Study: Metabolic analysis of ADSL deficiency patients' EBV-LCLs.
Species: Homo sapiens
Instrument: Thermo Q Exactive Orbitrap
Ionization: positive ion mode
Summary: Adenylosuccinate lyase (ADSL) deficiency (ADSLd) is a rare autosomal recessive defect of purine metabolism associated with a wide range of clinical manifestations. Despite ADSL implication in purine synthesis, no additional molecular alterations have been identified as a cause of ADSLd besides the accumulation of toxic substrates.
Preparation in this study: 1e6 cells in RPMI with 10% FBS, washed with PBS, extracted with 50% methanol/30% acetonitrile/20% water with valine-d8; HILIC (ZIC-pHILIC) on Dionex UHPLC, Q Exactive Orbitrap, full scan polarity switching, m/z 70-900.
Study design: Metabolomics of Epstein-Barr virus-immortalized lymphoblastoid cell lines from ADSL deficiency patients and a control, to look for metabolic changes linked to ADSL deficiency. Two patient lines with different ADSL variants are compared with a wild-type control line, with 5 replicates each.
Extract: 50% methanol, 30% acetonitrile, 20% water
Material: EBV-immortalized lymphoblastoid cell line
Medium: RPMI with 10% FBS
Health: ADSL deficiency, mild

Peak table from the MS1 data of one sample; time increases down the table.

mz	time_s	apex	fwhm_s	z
186.918	1097	4.2e5	12	-
374.892	1097	1.9e5	13	-
330.876	1097	8.7e4	11	-
412.848	1098	3.1e5	8	-
372.830	1098	2.5e5	9	-
558.831	1098	2.0e5	8	-
412.822	1098	1.6e5	6	-
284.867	1098	1.5e5	10	-
496.831	1098	1.4e5	10	-
434.831	1098	1.3e5	8	-
180.904	1098	1.2e5	13	-
580.813	1098	1.1e5	6	-
518.813	1098	1.0e5	6	-
324.859	1098	8.2e4	9	-
352.846	1098	8.0e4	5	-
306.858	1099	6.0e5	11	-
328.866	1099	5.2e5	10	-
350.848	1099	4.9e5	9	-
218.896	1099	3.0e5	15	-
284.876	1099	2.6e5	10	-
144.923	1099	1.5e5	11	-
240.886	1099	1.1e5	9	-
574.805	1099	9.4e4	10	-
144.910	1099	9.3e4	13	-
390.866	1099	9.1e4	10	-
308.856	1099	8.5e4	9	-
596.786	1099	7.8e4	9	-
244.884	1101	3.2e5	14	-
80.954	1101	2.2e5	19	-
388.804	1101	1.3e5	8	-
212.084	1101	9.3e4	10	-
474.849	1101	8.9e4	8	-
156.945	1101	8.2e4	22	-
158.922	1101	7.8e4	22	-
202.892	1102	4.0e5	11	-
322.832	1102	3.2e5	13	-
122.946	1102	3.0e5	15	-
366.822	1102	2.7e5	10	-
178.903	1102	2.1e5	20	-
219.930	1102	1.5e5	19	-
306.884	1102	1.3e5	13	-
284.838	1103	2.3e5	14	-
428.822	1103	1.8e5	13	-
421.174	1103	1.3e5	32	-
262.856	1103	1.0e5	10	-
196.878	1103	9.8e4	17	-
260.858	1105	5.3e5	13	-
344.840	1105	3.8e5	14	-
98.984	1105	2.7e5	6	-
322.858	1105	1.4e5	13	-
338.806	1105	1.2e5	14	-
231.099	1105	1.1e5	15	-
300.841	1105	9.8e4	20	-
606.753	1105	9.2e4	9	-
346.838	1105	8.8e4	14	-
278.098	1105	8.0e4	19	-
96.928	1106	7.1e5	13	-
298.813	1106	6.6e5	12	-
364.964	1106	3.5e5	23	-
218.866	1106	3.3e5	12	-
255.063	1106	3.0e5	18	-
232.842	1106	2.8e5	9	-
360.814	1106	2.6e5	10	-
300.811	1106	2.2e5	12	-
382.796	1106	1.9e5	11	-
444.796	1106	1.6e5	11	-
326.181	1106	1.5e5	20	-
314.787	1106	1.4e5	10	-
828.422	1106	1.3e5	10	-
590.778	1106	1.2e5	10	-
180.872	1106	9.8e4	10	-
338.832	1106	9.2e4	10	-
278.830	1106	8.9e4	10	-
160.895	1106	8.7e4	14	-
234.840	1106	8.5e4	8	-
174.896	1106	8.1e4	13	-
366.961	1107	4.0e5	22	-
276.831	1107	2.9e5	10	-
234.870	1107	2.3e5	18	-
460.770	1107	1.1e5	9	-
112.931	1107	1.0e5	15	-
288.007	1107	8.9e4	18	-
376.788	1107	8.6e4	8	-
139.050	1107	8.5e4	40	-
235.903	1107	7.8e4	11	-
232.040	1108	3.7e5	23	-
138.919	1108	3.0e5	14	-
243.981	1108	2.6e5	22	-
194.877	1108	2.3e5	14	-
79.990	1108	2.1e5	15	-
153.958	1108	1.9e5	19	-
156.042	1108	1.8e5	23	-
198.923	1108	1.4e5	20	-
250.843	1108	1.4e5	11	-
173.079	1108	1.1e5	47	-
242.042	1108	1.0e5	28	-
398.770	1108	7.8e4	8	-
325.177	1110	8.3e5	22	-
277.095	1110	4.8e5	22	-
98.984	1110	3.3e5	5	-
368.958	1110	1.6e5	20	-
166.117	1110	7.8e4	130	-
317.115	1112	8.4e4	27	-
250.892	1115	6.0e5	15	-
290.884	1115	2.6e5	20	-
184.073	1115	1.5e5	99	-
268.902	1115	1.1e5	13	-
828.089	1115	9.4e4	25	-
372.830	1115	8.9e4	8	-
209.069	1116	1.0e5	33	-
334.874	1120	1.4e5	19	-
167.082	1122	9.0e4	37	-
98.984	1124	3.7e5	15	-
709.791	1124	1.0e5	28	-
710.221	1126	1.0e5	40	-
318.900	1129	2.1e5	60	-
296.918	1129	1.7e5	60	-
380.900	1129	1.1e5	54	-
402.882	1130	9.0e4	45	-
710.077	1131	1.1e5	41	-
274.910	1133	3.1e5	68	-
151.032	1133	8.3e4	143	-
102.074	1138	1.3e5	107	-
340.882	1138	1.1e5	55	-
139.050	1138	9.3e4	26	-
828.255	1139	1.1e5	38	-
252.928	1144	1.1e5	80	-
98.984	1145	4.2e5	17	-
709.934	1148	1.2e5	38	-
292.908	1149	8.0e4	143	-
129.127	1150	8.2e4	130	-
125.038	1156	1.3e5	144	-
145.134	1156	9.8e4	128	-
98.984	1158	3.8e5	8	-
139.050	1158	1.0e5	18	-
252.159	1159	7.8e4	106	-
164.067	1162	6.8e5	182	-
709.790	1165	1.3e5	41	-
141.091	1165	8.0e4	131	-
139.050	1166	9.5e4	14	-
212.128	1167	1.2e5	63	-
165.068	1171	8.6e4	158	-
140.021	1172	1.6e5	161	-
136.950	1177	1.9e5	159	-
142.948	1177	1.5e5	139	-
98.984	1179	3.7e5	6	-
139.050	1179	9.4e4	14	-
244.118	1180	8.6e4	70	-
162.076	1182	8.6e4	114	-
828.256	1185	1.0e5	28	-
90.111	1185	8.5e4	88	-
180.044	1186	9.2e5	252	-
141.051	1186	2.1e5	157	-
252.144	1186	2.0e5	284	-
143.011	1186	9.5e4	156	-
123.040	1187	7.2e5	161	-
160.181	1189	1.8e5	136	-
140.068	1189	9.0e4	111	-
242.914	1190	1.0e5	247	-
139.050	1191	1.0e5	19	-
203.956	1193	2.2e5	293	-
171.138	1193	7.8e4	122	-
710.078	1194	1.1e5	18	-
372.066	1194	8.3e4	105	-
98.984	1196	4.5e5	17	-
162.929	1196	2.1e5	151	-
186.944	1196	1.3e5	96	-
167.013	1196	8.1e4	153	-
180.964	1198	9.2e4	149	-
135.102	1201	3.2e5	525	-
87.092	1201	1.1e5	120	-
98.984	1205	4.8e5	14	-
139.050	1205	1.0e5	8	-
166.064	1207	1.2e5	163	-
235.137	1207	7.9e4	181	-
162.984	1208	1.1e5	167	-
709.935	1209	1.1e5	17	-
161.092	1210	8.5e4	135	-
221.138	1210	7.8e4	162	-
98.984	1215	3.8e5	5	-
348.029	1221	1.8e5	231	-
157.028	1222	2.6e5	159	-
98.984	1224	4.2e5	9	-
374.063	1224	8.3e4	112	-
212.063	1227	9.2e4	130	-
300.194	1230	1.0e5	41	-
182.024	1232	1.3e5	112	-
709.790	1233	1.1e5	14	-
181.028	1233	8.7e4	115	-
140.971	1235	1.3e5	147	-
143.040	1236	4.2e5	158	-
149.117	1236	2.1e5	375	-
275.103	1238	1.5e5	79	-
119.040	1240	1.7e5	110	-
215.164	1241	1.0e5	208	-
212.109	1241	8.0e4	165	-
193.095	1242	4.4e5	34	-
212.078	1242	7.9e4	18	-
124.041	1244	9.0e4	154	-
98.984	1250	3.7e5	18	-
